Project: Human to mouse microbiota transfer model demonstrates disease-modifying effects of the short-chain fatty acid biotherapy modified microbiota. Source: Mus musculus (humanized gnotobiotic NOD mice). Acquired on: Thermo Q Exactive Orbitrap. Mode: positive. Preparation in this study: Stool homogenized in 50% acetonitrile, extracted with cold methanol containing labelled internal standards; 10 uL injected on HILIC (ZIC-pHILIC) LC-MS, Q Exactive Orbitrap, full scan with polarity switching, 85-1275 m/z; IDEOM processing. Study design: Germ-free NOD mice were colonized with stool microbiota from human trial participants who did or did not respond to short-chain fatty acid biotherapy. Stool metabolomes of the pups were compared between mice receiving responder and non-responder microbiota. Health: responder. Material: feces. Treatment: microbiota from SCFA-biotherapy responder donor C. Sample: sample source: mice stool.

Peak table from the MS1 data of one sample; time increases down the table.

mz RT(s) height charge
362.193 917 1.1e6 -
118.094 918 3.3e6 -
118.075 918 2.4e6 -
358.172 918 1.2e6 -
174.088 919 4.5e6 -
118.078 919 4.0e6 -
118.099 919 3.3e6 -
220.029 919 1.3e6 -
118.122 919 1.2e6 -
288.070 919 1.1e6 -
275.136 920 1.9e6 -
386.204 920 1.8e6 -
501.230 920 1.6e6 -
248.059 921 2.6e6 -
244.129 922 1.3e6 -
330.176 922 1.1e6 -
470.187 922 1.0e6 -
118.095 922 4.9e6 -
119.084 922 2.1e6 -
332.128 922 1.9e6 -
118.119 922 1.6e6 -
325.044 923 2.5e6 -
315.178 923 1.5e6 -
373.161 923 1.2e6 -
333.143 923 1.1e6 -
344.255 923 1.0e6 -
346.010 923 1.0e6 -
118.072 924 5.4e6 -
118.101 924 4.5e6 -
330.140 924 1.9e6 -
326.172 924 1.4e6 -
139.069 924 1.3e6 -
202.083 924 1.1e6 -
232.046 925 2.1e6 -
185.077 925 1.7e6 -
432.172 925 1.1e6 -
203.114 926 5.3e6 -
247.166 926 1.7e6 -
415.146 927 4.4e6 -
145.050 927 1.9e6 -
